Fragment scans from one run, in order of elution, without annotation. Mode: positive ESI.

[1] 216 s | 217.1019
107.061,100%
143.114,83%
198.974,82%
175.961,65%

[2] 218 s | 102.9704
84.962,100%
97.026,94%
79.014,93%
88.024,78%

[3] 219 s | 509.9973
498.497,100%
490.524,63%
492.794,62%
502.502,62%
452.853,55%
324.067,52%
95.008,49%
453.175,48%
507.487,48%
495.092,47%
227.926,44%
390.956,43%
465.188,40%
493.143,38%
425.216,34%
439.134,33%
341.230,30%
393.886,30%
433.955,22%
457.174,22%
508.002,22%
304.909,12%
107.133,5%

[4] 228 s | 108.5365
97.028,100%
96.004,80%
91.054,67%
100.039,34%

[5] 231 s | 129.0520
110.017,100%
111.051,97%
92.034,59%

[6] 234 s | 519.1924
519.193,100%
199.123,44%
507.505,37%
155.093,31%
133.087,23%
177.102,22%
146.090,21%
440.472,19%
321.930,17%
420.950,15%
383.005,15%
337.710,12%
433.101,12%
517.129,11%
283.178,11%
319.897,11%
424.895,11%
408.992,10%
406.039,10%
433.938,10%
163.989,10%
450.943,10%
386.308,9%
315.076,9%
279.125,8%
359.166,7%
508.660,5%
507.930,3%

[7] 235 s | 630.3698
630.374,100%
349.185,61%
475.833,44%
140.065,41%
259.111,40%
528.899,38%
507.281,36%
583.492,36%
137.058,35%
217.123,35%
382.963,34%
613.353,32%
488.799,32%
539.097,30%
199.095,26%
585.231,26%
356.076,25%
513.830,25%
410.828,24%
538.746,24%
590.712,23%
217.099,23%
305.159,23%
535.876,20%
512.956,19%
243.110,19%
370.921,17%
569.037,17%

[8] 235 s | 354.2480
147.096,100%
132.979,52%
308.917,52%
339.216,44%
191.129,43%
139.135,40%
221.134,36%
354.244,36%
165.111,30%
352.256,25%
158.962,24%
238.139,12%
249.267,5%
343.724,5%

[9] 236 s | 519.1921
519.197,100%
155.098,30%
442.765,26%
222.146,25%
454.983,24%
288.941,23%
382.885,23%
507.483,23%
166.086,22%
177.113,22%
495.494,22%
404.982,22%
395.987,20%
511.651,20%
452.867,19%
199.128,19%
517.369,17%
492.181,16%
146.100,16%
283.174,16%
383.114,16%
355.027,16%
477.209,16%
488.733,16%
507.214,16%
516.487,14%
273.921,14%
480.149,14%

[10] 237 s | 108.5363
98.513,100%
88.507,39%

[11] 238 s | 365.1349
365.133,100%
148.930,61%
346.786,43%
263.972,35%
273.912,35%
241.155,34%
338.909,33%
339.224,33%
243.101,32%
240.905,31%
208.979,29%
172.994,27%
363.167,27%
278.932,17%
330.956,5%

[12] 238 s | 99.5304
97.027,100%
86.677,50%
99.532,45%
88.024,41%

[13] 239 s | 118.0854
118.087,100%
118.455,18%
118.396,8%
118.483,5%

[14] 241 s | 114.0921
114.089,100%
82.530,68%
109.157,63%
96.979,61%
91.588,25%
101.576,9%

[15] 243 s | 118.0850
118.085,100%

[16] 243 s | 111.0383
97.030,100%
88.023,85%
97.125,47%

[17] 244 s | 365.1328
365.133,100%
363.239,38%
346.960,33%
151.087,33%
322.858,33%
111.041,29%
170.093,29%
288.937,29%
341.233,28%
279.012,25%
327.195,25%
347.300,24%
320.160,13%
345.890,11%
207.132,4%
222.968,4%
305.086,4%
362.406,4%

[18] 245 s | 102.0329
99.529,100%
97.027,85%
88.021,70%
90.526,51%
99.675,37%
81.520,36%
97.272,31%
92.142,29%
99.344,15%

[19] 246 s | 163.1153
143.998,100%
163.116,41%
144.994,41%
127.098,34%
97.987,29%
140.053,9%

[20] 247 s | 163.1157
163.116,100%
120.020,44%
143.991,44%
99.061,43%
136.085,39%
84.960,35%
105.035,28%
87.938,12%

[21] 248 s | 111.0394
88.022,100%
99.014,92%
79.017,64%
98.031,64%
108.022,60%
97.028,54%
87.003,53%
99.077,28%
105.012,25%

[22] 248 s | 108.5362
98.513,100%
97.514,71%
97.028,69%
91.001,56%
87.003,55%
103.816,5%

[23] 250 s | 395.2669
118.088,100%
233.127,19%
197.083,18%
276.984,17%
308.136,16%
259.121,15%
119.087,14%
265.943,14%
311.196,14%
195.115,14%
305.892,13%
204.827,13%
373.964,12%
278.202,10%
119.874,9%
178.074,9%
118.152,7%
352.350,3%

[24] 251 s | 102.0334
82.025,100%
99.939,97%
88.018,95%
97.026,85%
79.018,29%

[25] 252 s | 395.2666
118.087,100%
178.898,45%
119.092,43%
278.196,42%
224.934,38%
393.302,27%
375.230,22%
380.260,20%
120.015,17%
377.328,17%
281.185,4%

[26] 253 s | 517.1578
517.163,100%
317.087,29%
361.112,24%
273.068,22%
251.082,20%
318.104,17%
117.098,14%
459.217,14%
235.097,12%
173.143,12%
433.212,12%
489.157,12%
452.883,11%
253.086,11%
291.068,11%
360.422,11%
362.107,11%
377.884,11%
513.294,11%
329.793,10%
456.192,10%
439.792,9%
471.151,9%
446.799,9%
132.979,8%
337.107,8%
455.192,8%
514.908,8%

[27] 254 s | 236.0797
236.079,100%
163.032,31%
155.070,21%
157.073,18%
129.059,17%
159.067,15%
222.075,15%
203.027,14%
100.993,14%
181.046,13%
133.027,13%
223.066,13%
111.045,13%
218.115,12%
149.010,12%
194.957,12%
113.035,11%
214.088,11%
179.108,11%
229.107,10%
145.018,9%
218.984,8%
165.057,7%
211.059,6%
224.071,5%
121.126,5%
121.107,4%

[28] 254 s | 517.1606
517.155,100%
251.079,49%
361.116,47%
470.109,46%
339.971,41%
291.087,39%
273.058,35%
368.910,33%
252.091,32%
317.090,32%
359.826,30%
177.115,29%
323.094,29%
343.098,28%
219.067,26%
351.161,25%
457.187,25%
442.481,24%
489.160,24%
385.469,24%
456.189,24%
329.187,23%
436.189,22%
450.171,22%
321.934,22%
363.114,21%
355.042,20%
455.198,19%

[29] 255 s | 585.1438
455.192,100%
585.149,58%
491.162,57%
251.082,33%
404.938,33%
492.177,31%
392.061,31%
456.906,30%
525.116,30%
475.877,30%
270.890,29%
456.171,27%
327.882,27%
526.885,27%
457.170,25%
427.132,24%
443.259,24%
523.760,24%
508.845,23%
441.428,23%
483.820,23%
517.162,23%
273.060,19%
449.859,18%
522.941,18%
393.756,17%
410.856,17%
415.179,17%

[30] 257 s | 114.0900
114.093,100%
82.532,35%
99.304,25%
104.884,23%
103.504,8%

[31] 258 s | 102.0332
88.021,100%
97.028,34%
100.035,30%
79.019,27%
92.051,21%
82.009,11%

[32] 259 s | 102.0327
97.028,100%
88.042,72%
88.022,64%
79.016,38%
90.862,16%

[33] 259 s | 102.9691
88.021,100%
81.516,53%
79.520,51%
90.522,48%
79.014,43%
99.528,39%
84.957,34%
91.369,10%

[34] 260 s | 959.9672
959.969,100%
933.992,44%
140.065,39%
456.817,38%
650.007,37%
563.078,34%
687.918,33%
348.970,32%
924.834,31%
943.988,31%
541.315,30%
599.441,30%
837.824,30%
400.785,29%
555.781,29%
586.810,29%
658.841,29%
857.019,29%
448.860,28%
499.214,27%
298.981,27%
327.227,27%
747.108,24%
957.971,24%
908.362,24%
793.006,23%
944.941,23%
958.014,23%

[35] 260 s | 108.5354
87.005,100%
88.024,77%
90.948,75%

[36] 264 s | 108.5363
98.512,100%
97.513,85%
78.012,57%
97.604,20%
83.961,4%

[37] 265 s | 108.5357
100.027,100%
98.017,87%
88.022,78%

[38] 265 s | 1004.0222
943.988,100%
940.143,51%
944.989,51%
536.695,44%
643.097,39%
266.971,36%
626.768,36%
977.525,36%
437.099,35%
590.833,35%
563.918,32%
827.876,32%
299.143,30%
844.529,29%
565.661,28%
845.962,28%
908.979,28%
562.060,27%
817.629,27%
451.847,24%
593.905,23%
960.242,23%
857.013,20%
446.967,19%
899.289,19%
490.911,16%
945.790,16%
636.034,15%

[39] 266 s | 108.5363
98.514,100%
97.143,47%
96.008,33%
97.510,30%
97.030,29%
87.007,26%
97.165,8%

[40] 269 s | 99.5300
88.022,100%
79.018,47%

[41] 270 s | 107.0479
107.050,100%
99.532,26%
82.409,10%

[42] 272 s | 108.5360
98.017,100%
77.998,59%
89.965,41%
105.945,39%
100.096,38%

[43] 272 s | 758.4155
758.416,100%
547.270,39%
669.250,39%
155.071,36%
301.144,34%
389.197,32%
101.057,32%
138.063,30%
475.209,29%
738.634,29%
218.117,28%
217.106,27%
477.238,26%
261.134,26%
307.909,25%
478.235,25%
529.133,25%
743.391,25%
687.970,24%
489.160,24%
619.874,24%
698.780,24%
181.026,23%
357.188,23%
533.146,23%
385.851,22%
709.875,22%
565.293,22%

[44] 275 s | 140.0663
140.068,100%
102.970,73%
120.981,47%
121.024,42%
96.078,34%
84.960,33%
82.939,27%

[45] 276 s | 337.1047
337.100,100%
238.867,35%
228.821,33%
310.902,32%
151.094,31%
335.223,31%
279.188,28%
222.941,28%
283.961,24%
314.015,24%
286.964,23%
269.867,16%
252.912,7%
230.734,3%

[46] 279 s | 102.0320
88.022,100%
97.028,49%
79.018,42%
100.033,42%
102.029,31%
97.053,10%

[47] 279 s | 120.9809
88.020,100%
79.021,71%
97.027,55%
84.956,44%
102.969,44%
88.938,11%

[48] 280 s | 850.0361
807.987,100%
175.966,50%
808.982,47%
713.890,46%
245.114,43%
369.954,37%
320.911,36%
233.849,34%
367.922,34%
687.944,34%
503.982,32%
847.971,32%
473.015,28%
372.896,28%
451.940,27%
584.958,26%
779.739,26%
627.177,26%
635.969,23%
690.904,23%
727.809,23%
199.162,22%
273.307,21%
757.868,21%
652.981,21%
600.820,19%
612.202,19%
376.907,19%

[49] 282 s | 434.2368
417.209,100%
155.069,79%
217.104,63%
418.216,61%
434.240,50%
173.080,42%
387.845,26%
228.130,26%
235.115,24%
405.875,23%
300.989,22%
345.144,22%
274.919,21%
111.043,20%
172.989,20%
234.914,20%
391.200,20%
201.111,19%
245.142,19%
365.877,18%
419.215,18%
227.119,18%
317.041,18%
334.899,18%
417.267,18%
222.947,17%
384.330,17%
373.182,17%

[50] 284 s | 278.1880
80.952,100%
223.093,52%
155.081,51%
178.074,48%
192.081,47%
203.098,44%
233.120,44%
91.050,43%
186.982,39%
141.050,38%
220.927,34%
205.040,23%
260.143,22%

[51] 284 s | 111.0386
100.034,100%
105.014,88%
97.010,82%
88.027,78%
97.029,76%
102.033,67%
87.005,65%
101.091,63%
109.035,50%
90.938,29%
99.019,27%

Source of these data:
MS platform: maXis
Study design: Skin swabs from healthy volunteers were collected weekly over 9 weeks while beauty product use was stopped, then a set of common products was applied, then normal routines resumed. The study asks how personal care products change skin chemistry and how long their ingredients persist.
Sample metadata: method: C18 positive ESI, maXis Q-TOF; run type: blank
Project: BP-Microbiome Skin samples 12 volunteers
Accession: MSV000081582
